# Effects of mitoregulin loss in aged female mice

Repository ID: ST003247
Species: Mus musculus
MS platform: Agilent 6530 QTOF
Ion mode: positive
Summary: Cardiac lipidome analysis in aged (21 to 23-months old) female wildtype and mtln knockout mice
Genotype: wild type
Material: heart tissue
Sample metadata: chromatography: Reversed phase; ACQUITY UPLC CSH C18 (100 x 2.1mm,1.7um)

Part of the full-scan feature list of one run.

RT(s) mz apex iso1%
250 399.311 2.2e4 -
250 334.311 1.2e4 -
250 400.321 6.0e3 -
250 377.263 5.8e3 31
250 500.430 3.3e3 -
250 806.609 3.0e3 53
250 157.049 2.7e3 -
250 719.631 2.5e3 -
250 269.176 2.4e3 -
250 1466.889 2.3e3 91
250 237.151 2.1e3 -
250 635.490 1.7e3 -
250 205.081 1.7e3 -
251 626.457 4.4e3 40
251 363.255 3.4e3 -
251 421.195 3.2e3 31
251 214.181 2.3e3 -
252 630.068 4.2e3 135
252 635.425 1.9e3 -
252 556.421 1.8e3 -
253 944.595 2.5e3 103
253 505.080 2.5e3 -
253 328.321 1.7e4 23
253 531.275 1.4e4 36
253 672.435 5.5e3 115
253 618.386 4.0e3 50
253 335.314 3.4e3 -
253 350.305 2.9e3 -
253 434.285 2.5e3 -
253 798.585 1.9e3 54
253 682.769 1.7e3 -
254 682.430 3.8e3 -
254 632.388 2.9e3 -
254 620.399 1.8e3 -
255 410.400 1.8e4 32
255 695.557 2.5e3 57
255 673.439 2.2e3 -
255 348.285 1.7e3 -
255 456.405 8.9e3 31
255 640.407 4.6e3 92
255 504.831 4.4e3 37
255 552.402 4.1e3 38
255 261.133 3.9e3 -
255 406.253 3.8e3 -
255 632.710 1.6e3 65
256 416.337 4.2e3 -
256 384.774 2.4e3 -
256 480.811 1.9e3 -
257 399.311 2.6e4 -
257 486.421 6.1e3 -
257 437.268 4.9e3 -
257 850.545 4.5e3 88
257 567.365 2.4e3 79
257 239.223 2.3e3 -
257 743.786 2.1e3 -
257 641.749 1.6e3 -
258 444.370 2.0e3 -
258 646.669 1.9e3 -
258 389.262 3.9e3 -
258 225.209 2.9e3 -
259 435.309 4.2e3 -
259 482.423 3.5e3 -
259 331.161 3.2e3 -
259 511.285 1.7e3 -
260 455.335 1.2e4 24
260 303.129 3.3e3 -
260 450.378 2.9e3 -
260 388.256 1.6e3 -
260 317.145 5.1e3 -
260 429.243 2.0e3 -
261 322.310 6.9e3 30
261 414.271 3.8e3 -
262 586.357 1.1e4 54
262 569.331 4.5e3 38
262 421.196 1.9e3 -
262 642.422 1.6e3 -
263 656.433 1.3e4 48
263 284.294 7.6e3 26
263 670.449 6.2e3 55
263 344.228 3.6e3 -
263 595.503 3.2e3 -
263 382.366 2.1e3 -
263 385.260 1.8e3 -
263 486.411 1.7e3 -
263 404.344 1.6e3 -
263 457.287 1.2e4 29
263 558.406 1.2e4 43
263 502.317 1.0e4 39
263 544.390 9.7e3 36
263 433.244 5.2e3 -
263 474.312 5.0e3 39
263 400.331 3.6e3 -
263 809.542 2.9e3 -
263 517.338 2.7e3 -
263 882.574 2.2e3 -
264 140.068 1.0e4 -
264 288.290 1.0e4 -
264 524.372 6.5e3 42
264 604.132 2.8e3 38
264 496.340 2.7e3 36
